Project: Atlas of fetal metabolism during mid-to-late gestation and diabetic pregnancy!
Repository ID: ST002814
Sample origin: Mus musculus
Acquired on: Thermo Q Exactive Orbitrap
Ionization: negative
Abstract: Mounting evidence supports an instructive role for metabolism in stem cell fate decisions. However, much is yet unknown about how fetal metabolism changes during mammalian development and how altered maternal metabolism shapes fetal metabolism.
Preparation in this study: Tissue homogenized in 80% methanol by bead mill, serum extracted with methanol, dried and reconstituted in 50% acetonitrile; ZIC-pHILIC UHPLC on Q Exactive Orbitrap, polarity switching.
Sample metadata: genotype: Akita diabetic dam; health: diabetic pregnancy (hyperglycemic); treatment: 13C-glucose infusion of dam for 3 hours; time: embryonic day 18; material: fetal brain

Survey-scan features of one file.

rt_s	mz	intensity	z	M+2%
16	182.8951	6.6e4	-	-
23	166.0288	3.6e4	-	-
23	167.0525	2.3e4	-	-
23	166.0646	1.4e4	-	-
26	182.9922	8.1e4	-	-
40	183.0258	4.8e4	-	-
40	183.0003	1.3e4	-	-
43	166.0312	2.8e4	-	-
53	166.0459	2.0e4	-	-
57	182.8954	9.2e4	-	-
57	165.9948	2.6e4	-	-
57	182.9454	1.6e4	-	-
60	166.1114	2.4e4	-	-
67	182.9820	1.4e4	-	-
67	94.9914	1.3e4	-	-
70	172.9567	1.7e5	-	-
70	167.0524	2.1e4	-	-
70	411.0887	1.3e4	-	-
70	166.0651	1.3e4	-	-
74	182.9562	7.6e4	-	-
74	166.0605	2.1e4	-	-
84	865.5006	1.3e5	1	-
84	183.0300	1.2e5	-	-
84	819.5174	5.5e4	-	-
87	882.5271	2.1e5	-	-
87	810.5280	1.7e5	1	-
87	857.5164	1.4e5	1	-
87	722.5116	1.3e5	1	-
87	832.5117	1.2e5	-	-
87	772.5270	1.0e5	-	-
87	774.5421	8.8e4	-	-
87	773.5340	8.3e4	-	-
87	91.2868	4.4e4	-	-
90	484.9974	2.1e5	1	-
90	892.5692	2.1e5	1	-
90	368.2619	1.8e5	1	-
90	894.5834	1.6e5	1	-
90	485.5566	1.5e5	-	-
90	331.2637	1.5e5	-	-
90	311.2950	1.4e5	-	-
90	814.5219	1.2e5	1	-
90	637.3052	1.2e5	1	-
90	421.2252	1.1e5	-	-
90	469.2489	9.4e4	-	-
90	121.3211	9.3e4	-	-
90	789.5212	9.2e4	-	-
90	335.1518	8.4e4	-	-
90	283.3872	8.1e4	-	-
90	359.1444	7.0e4	-	-
90	335.1859	6.9e4	-	-
90	367.3572	6.8e4	-	-
90	564.3430	6.8e4	-	-
90	90.9520	6.6e4	-	-
90	838.5220	5.9e4	-	-
90	890.5545	5.5e4	-	-
90	681.2947	5.5e4	-	-
90	428.2072	4.7e4	-	-
90	84.9466	4.5e4	-	-
90	297.2790	4.1e4	-	-
90	671.4598	3.8e4	-	-
92	336.3265	2.2e5	-	-
92	738.4898	1.9e5	1	-
92	864.5379	1.9e5	1	-
92	88.0613	1.8e5	-	-
92	342.2471	1.5e5	1	-
92	485.1719	1.3e5	-	-
92	267.0918	1.3e5	-	-
92	470.2560	1.2e5	-	-
92	295.1230	1.0e5	-	-
92	555.2713	9.2e4	1	-
92	483.2735	9.1e4	-	-
92	88.1728	9.1e4	-	-
92	485.5750	9.0e4	-	-
92	269.0893	9.0e4	-	-
92	255.1759	8.7e4	-	-
92	716.5215	7.6e4	1	-
92	313.0781	6.9e4	-	-
92	87.8373	6.7e4	-	-
92	401.2898	6.3e4	-	-
92	778.5573	5.6e4	-	-
92	341.2692	5.5e4	-	-
92	291.6258	5.5e4	-	-
92	373.1688	5.4e4	-	-
92	714.5061	5.3e4	-	-
92	93.6187	5.2e4	-	-
92	183.0100	5.1e4	-	-
92	390.2676	4.7e4	-	-
92	88.0598	4.6e4	-	-
92	184.8938	4.4e4	-	-
92	416.7599	4.4e4	-	-
92	90.9508	4.3e4	-	-
92	91.0631	4.2e4	-	-
92	251.2009	4.1e4	-	-
92	85.1705	3.5e4	-	-
92	87.9487	2.8e4	-	-
96	269.2483	2.3e5	-	-
96	297.2429	2.2e5	-	-
96	265.1476	2.1e5	-	-
96	310.3111	2.0e5	-	-
96	269.2119	2.0e5	-	-
96	326.2689	1.8e5	-	-
96	280.3259	1.8e5	-	-
96	283.1372	1.6e5	-	-
96	280.2891	1.6e5	-	-
96	276.2327	1.5e5	-	-
96	186.1124	1.4e5	-	-
96	182.8974	1.3e5	-	-
96	248.0796	1.2e5	-	-
96	285.2217	1.2e5	-	-
96	329.2688	1.1e5	-	-
96	278.1249	1.1e5	-	-
96	329.2489	8.5e4	-	-
96	509.2869	8.3e4	-	-
96	358.2415	8.0e4	-	-
96	896.5967	7.4e4	-	-
96	763.5590	7.2e4	-	-
96	391.2479	7.1e4	-	-
96	344.2801	6.6e4	-	-
96	806.5891	6.1e4	-	-
96	277.2169	5.9e4	-	-
96	343.1577	5.5e4	-	-
96	341.1778	5.3e4	-	-
96	403.1883	4.9e4	-	-
96	70.8159	4.4e4	-	-
96	775.5462	4.3e4	-	-
96	395.3884	4.2e4	-	-
99	70.0660	2.4e5	-	-
99	255.1899	2.3e5	1	-
99	227.1653	2.2e5	-	-
99	185.1536	2.1e5	-	-
99	294.2428	2.0e5	-	-
99	340.2482	1.8e5	-	-
99	213.1849	1.8e5	-	-
99	271.2271	1.4e5	-	-
99	265.1074	1.3e5	-	-
99	227.2894	1.3e5	-	-
99	255.3376	1.3e5	-	-
99	298.2378	1.3e5	-	-
99	299.2583	1.2e5	-	-
99	244.1368	1.1e5	-	-
99	341.2798	1.1e5	-	-
99	412.1883	1.1e5	-	-
99	91.1760	1.1e5	-	-
99	283.2138	1.0e5	-	-
99	322.2381	9.8e4	-	-
99	270.2074	6.2e4	-	-
99	341.1949	5.4e4	-	-
99	384.3111	5.2e4	-	-
99	91.1748	4.1e4	-	-
99	645.4484	3.8e4	-	-
99	806.5542	3.6e4	-	-
102	280.1991	2.2e5	-	-
102	239.0591	1.8e5	-	-
102	599.3188	1.7e5	1	-
102	269.1390	1.5e5	-	-
102	385.1649	1.3e5	-	-
102	280.2385	1.2e5	-	-
102	182.9364	1.2e5	-	-
102	255.2466	1.1e5	-	-
102	291.1236	1.0e5	-	-
102	280.2937	9.6e4	-	-
102	619.2872	8.8e4	-	-
102	278.2003	8.3e4	-	-
102	524.2977	7.8e4	-	-
102	253.1440	7.7e4	-	-
102	211.1330	7.5e4	-	-
102	401.1593	7.0e4	-	-
102	252.2326	5.0e4	-	-
102	824.5824	4.4e4	-	-
102	70.3169	4.4e4	-	-
102	547.1485	4.3e4	-	-
102	213.1485	4.3e4	-	-
102	522.2822	3.2e4	-	-
105	198.1853	1.8e5	-	-
105	500.2766	1.8e5	1	-
105	308.2227	1.4e5	-	-
105	280.3326	9.8e4	-	-
105	464.3137	8.8e4	-	-
105	462.2981	7.9e4	-	-
105	281.3147	5.9e4	-	-
105	571.2873	5.9e4	-	-
105	227.2349	5.7e4	-	-
105	597.3026	5.7e4	-	-
105	210.1489	5.6e4	-	-
105	169.0859	4.1e4	-	-
105	294.2799	3.6e4	-	-
108	478.2924	2.3e5	1	-
108	436.2822	1.8e5	1	-
108	409.2349	1.4e5	-	-
108	326.2330	1.0e5	-	-
108	155.1063	1.0e5	-	-
108	343.1903	6.2e4	-	-
108	184.1331	4.3e4	-	-
108	99.0436	4.2e4	-	-
108	96.0077	3.0e4	-	-
108	227.1280	2.5e4	-	-
111	163.0752	2.1e5	-	-
111	554.3080	2.0e5	1	-
111	242.1754	2.0e5	-	-
111	170.1174	1.6e5	-	-
111	148.9511	1.5e5	-	-
111	467.1591	1.4e5	-	-
111	580.3240	6.8e4	-	-
111	185.1171	4.9e4	-	-
111	184.9322	4.4e4	-	-
111	450.2617	4.1e4	-	-
111	200.0918	4.0e4	-	-
111	435.2506	3.8e4	-	-
114	528.2921	1.3e5	-	-
114	465.1434	1.1e5	-	-
114	345.2060	1.0e5	-	-
114	182.9714	8.4e4	-	-
114	213.0216	5.8e4	-	-
114	277.1557	5.2e4	-	-
114	145.1220	4.3e4	-	-
114	257.1388	3.2e4	-	-
114	156.1017	2.8e4	-	-
117	227.1758	2.2e5	-	-
117	917.4758	1.8e5	2	-
117	514.2827	1.6e5	-	-
117	222.0432	1.2e5	-	-
117	182.9878	1.1e5	-	-
117	182.9336	9.9e4	-	-
117	213.1598	9.2e4	-	-
117	159.1014	8.3e4	-	-
117	145.0856	8.2e4	-	-
117	246.0798	7.6e4	-	-
117	187.0058	7.5e4	-	-
117	173.1171	6.3e4	-	-
117	377.2682	5.8e4	-	-
117	255.1845	5.7e4	-	-
117	916.4692	5.3e4	2	-
117	347.2218	4.9e4	-	-
117	361.2013	4.4e4	-	-
117	201.1121	3.8e4	-	-
117	485.3900	3.4e4	-	-
117	213.0767	3.4e4	-	-
120	238.1270	1.9e5	-	-
120	229.1548	1.7e5	-	-
120	316.1657	1.3e5	-	-
120	171.1014	1.2e5	-	-
120	189.1121	1.1e5	-	-
120	157.0857	1.1e5	-	-
120	172.1331	9.8e4	-	-
120	163.0154	9.6e4	-	-
120	183.1015	8.8e4	-	-
120	218.0483	8.5e4	-	-
120	188.0376	8.3e4	-	-
120	903.4610	8.2e4	2	-
120	141.0907	6.8e4	-	-
120	185.0265	5.7e4	-	-
120	185.0805	4.9e4	-	-
120	215.0915	4.8e4	-	-
120	175.0963	4.7e4	-	-
120	227.0917	4.6e4	-	-
120	127.0750	4.5e4	-	-
120	155.0700	4.5e4	-	-
120	233.1023	4.3e4	-	-
120	365.2325	4.2e4	-	-
120	205.1072	3.9e4	-	-
120	152.0703	3.7e4	-	-
120	363.2170	3.0e4	-	-
120	216.1232	2.7e4	-	-
120	217.1073	2.4e4	-	-
123	254.6972	1.3e5	-	-
123	248.0954	9.2e4	-	-
123	159.0650	7.7e4	-	-
123	226.1077	6.8e4	-	-
123	200.1281	6.4e4	-	-
123	173.0807	5.0e4	-	-
123	201.0758	3.8e4	-	-
123	170.0810	3.7e4	-	-
123	257.1501	3.4e4	-	-
126	182.8987	9.0e4	-	-
126	145.0492	8.5e4	-	-
126	273.0911	4.8e4	-	-
126	156.0653	4.6e4	-	-
126	310.1289	3.5e4	-	-
126	215.0553	2.4e4	-	-
129	172.9901	1.6e5	-	-
129	191.1017	9.8e4	-	-
129	116.9271	8.1e4	-	-
129	118.0495	6.1e4	-	-
129	113.0229	5.8e4	-	-
129	187.0599	2.2e4	-	-
129	151.0387	2.1e4	-	-
129	189.0754	1.9e4	-	-
132	179.0103	1.5e5	-	-
132	249.0874	3.9e4	-	-
132	201.1236	3.3e4	-	-
132	166.0455	2.3e4	-	-
132	206.0213	2.2e4	-	-
132	271.0753	2.0e4	-	-
132	271.0933	1.8e4	-	-
132	166.0595	1.8e4	-	-
136	170.9957	2.2e5	-	-
136	91.0206	1.8e5	-	-
136	115.0386	1.1e5	-	-
136	178.0497	1.0e5	-	-
136	126.0005	6.3e4	-	-
136	102.0627	3.2e4	-	-
136	206.1385	2.1e4	-	-
136	307.1657	1.3e4	-	-
139	158.0809	9.5e4	-	-
139	184.9667	5.9e4	-	-
139	139.0057	3.6e4	-	-
139	343.0626	3.4e4	-	-
139	200.0378	2.4e4	-	-
139	94.9916	2.3e4	-	-
142	121.0132	1.2e5	-	-
142	182.8964	1.1e5	-	-
142	296.0815	9.9e4	1	-
142	149.0264	5.0e4	-	-
142	184.8932	3.4e4	-	-
142	188.0338	2.5e4	-	-
142	208.9337	1.6e4	-	-
145	120.9923	1.5e5	1	-
145	121.0233	7.6e4	-	-
145	121.0318	3.5e4	-	-
145	127.0499	3.4e4	-	-
148	182.9904	1.1e5	-	-
148	277.0590	7.1e4	-	-
148	411.1875	5.7e4	1	-
148	77.0381	2.5e4	-	-
148	220.1460	1.8e4	-	-
148	727.3715	1.7e4	-	-
148	432.1436	1.7e4	-	-
148	252.0366	1.7e4	-	-
148	430.1818	1.4e4	-	-
148	444.1977	1.3e4	-	-
152	121.0387	1.7e5	-	-
152	121.0642	1.5e5	-	-
152	304.0779	1.2e5	-	-
152	183.0282	1.1e5	-	-
152	120.9938	1.1e5	1	-
152	188.9852	8.8e4	-	-
152	121.0453	4.3e4	-	-
152	257.0772	4.1e4	-	-
152	166.1096	3.1e4	-	-
152	275.1031	3.1e4	-	-
152	166.9561	2.7e4	-	-
152	479.2136	2.5e4	-	-
152	279.0561	2.2e4	-	-
152	228.9310	2.1e4	-	-
152	452.1698	2.1e4	-	-
152	416.1122	1.7e4	-	-
152	236.1729	1.3e4	-	-
155	121.0148	1.0e5	-	-
155	146.0268	9.6e4	-	-
155	121.0235	7.7e4	-	-
155	130.9298	4.4e4	-	-
155	99.0072	2.6e4	-	-
155	285.0722	2.3e4	-	-
155	116.9330	1.9e4	-	-
155	121.0352	1.7e4	-	-
155	240.1428	1.6e4	-	-
155	708.3461	1.6e4	-	-
155	125.8983	1.5e4	-	-
155	121.0174	1.4e4	-	-
155	253.0798	1.3e4	-	-
158	121.0390	1.8e5	-	-
158	237.0906	1.2e5	-	-
158	183.0304	8.4e4	-	-
158	377.1413	4.3e4	-	-
158	263.0643	2.9e4	-	-
158	114.9349	2.8e4	-	-
158	418.1284	1.8e4	-	-
158	127.0135	1.6e4	-	-
158	325.0647	1.6e4	-	-
158	182.9469	1.4e4	-	-
161	210.0068	1.0e5	-	-
161	122.9661	8.5e4	-	-
161	174.0218	5.5e4	-	-
161	290.0286	3.9e4	-	-
161	105.9345	3.3e4	-	-
161	231.1342	3.2e4	-	-
161	132.9280	2.1e4	-	-
161	361.0452	2.0e4	-	-
161	197.0217	1.9e4	-	-
161	160.9481	1.6e4	-	-
161	107.9328	1.4e4	-	-
161	137.9853	1.4e4	-	-
165	151.0499	1.9e5	-	-
165	250.0360	1.3e5	-	-
165	232.1182	8.3e4	-	-
165	188.9382	5.5e4	-	-
165	248.0786	4.2e4	-	-
165	220.9353	3.9e4	-	-
165	272.0182	3.8e4	-	-
165	242.9820	3.0e4	-	-
165	204.9122	2.8e4	-	-
165	131.0336	2.5e4	-	-
165	114.0546	2.4e4	-	-
165	421.1676	2.0e4	-	-
165	320.8947	1.8e4	-	-
165	209.0894	1.7e4	-	-
165	138.0547	1.5e4	-	-
165	74.9924	1.5e4	-	-
165	125.8989	1.3e4	-	-
165	316.0441	1.3e4	-	-
